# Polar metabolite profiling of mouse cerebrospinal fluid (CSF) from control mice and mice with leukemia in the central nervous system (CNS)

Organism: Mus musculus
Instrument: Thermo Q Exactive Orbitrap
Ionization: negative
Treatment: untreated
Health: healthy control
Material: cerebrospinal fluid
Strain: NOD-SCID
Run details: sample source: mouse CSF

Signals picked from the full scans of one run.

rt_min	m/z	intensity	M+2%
3.38	117.056	8.3e6	-
3.41	152.989	2.1e7	-
3.41	89.024	1.1e7	-
3.41	117.019	9.7e6	-
3.41	161.009	6.6e6	-
3.46	458.910	7.0e7	17
3.46	381.970	1.5e7	10
3.46	166.999	8.2e6	-
3.48	365.975	1.6e7	-
3.51	110.991	6.8e6	-
3.54	124.991	1.2e7	-
3.56	410.961	2.0e7	15
3.59	124.992	1.3e7	-
3.59	94.981	6.3e6	-
3.67	520.964	1.6e7	-
3.70	426.938	5.1e8	12
3.70	292.965	2.3e7	-
3.70	338.958	2.0e7	15
3.70	110.991	1.7e7	-
3.72	154.963	3.5e7	-
3.72	123.056	6.1e6	-
3.75	184.961	8.7e7	-
3.75	122.991	2.4e7	-
3.75	382.948	9.5e6	-
3.78	111.009	2.3e7	-
3.78	101.024	2.2e7	-
3.80	129.019	1.8e8	-
3.80	110.991	2.0e7	-
3.80	73.030	7.0e6	-
3.83	124.994	7.2e6	-
3.86	99.009	2.1e7	-
3.86	186.957	9.5e6	-
3.86	823.916	6.1e6	-
3.88	228.951	2.1e7	-
3.88	120.999	1.2e7	-
3.88	153.992	7.2e6	-
3.88	185.964	5.9e6	-
3.94	117.019	1.3e7	-
3.94	153.992	7.6e6	-
3.96	126.968	1.4e7	-
3.99	124.994	8.5e6	-
3.99	151.981	6.3e6	-
4.04	139.989	1.5e7	-
4.04	153.992	8.4e6	-
4.04	153.993	8.3e6	-
4.12	87.885	1.2e7	-
4.17	110.991	4.4e7	-
4.20	822.913	1.3e7	-
4.23	154.985	1.0e7	-
4.23	153.993	8.7e6	-
4.23	153.992	8.2e6	-
4.25	139.989	2.1e7	-
4.25	107.991	1.5e7	-
4.25	135.986	7.9e6	-
4.28	110.991	4.4e7	-
4.28	151.981	5.8e6	-
4.33	139.989	2.1e7	-
4.33	153.992	1.1e7	-
4.36	110.991	4.5e7	-
4.41	124.994	1.3e7	-
4.44	122.991	7.0e7	-
4.44	139.989	2.5e7	-
4.46	233.982	1.2e7	-
4.49	153.993	1.1e7	-
4.57	152.989	2.3e8	-
4.57	139.989	2.4e7	-
4.57	205.987	1.4e7	-
4.57	211.025	7.5e6	-
4.60	229.959	9.4e6	-
4.60	277.975	7.9e6	-
4.62	203.995	8.6e6	-
4.62	129.019	6.5e6	-
4.65	305.970	6.2e6	-
4.67	260.981	3.4e7	-
4.67	231.982	2.6e7	-
4.67	258.000	7.2e6	-
4.70	197.481	1.3e7	-
4.73	110.991	4.7e7	-
4.73	260.993	3.8e7	-
4.73	139.989	2.4e7	-
4.73	123.999	1.0e7	-
4.73	153.992	9.8e6	-
4.73	153.992	8.4e6	-
4.73	98.743	6.7e6	-
4.75	172.023	9.9e6	-
4.81	174.984	1.5e7	-
4.81	261.996	6.7e6	-
4.83	273.976	5.9e7	-
4.83	257.996	2.1e7	-
4.83	199.010	1.7e7	-
4.86	138.986	4.0e8	-
4.86	196.979	8.6e7	-
4.86	257.967	2.2e7	-
4.86	217.987	7.7e6	-
4.89	110.991	4.5e7	-
4.89	139.989	2.5e7	-
4.89	123.999	1.3e7	-
4.89	197.977	8.2e6	-
4.89	151.981	8.1e6	-
4.89	245.982	7.2e6	-
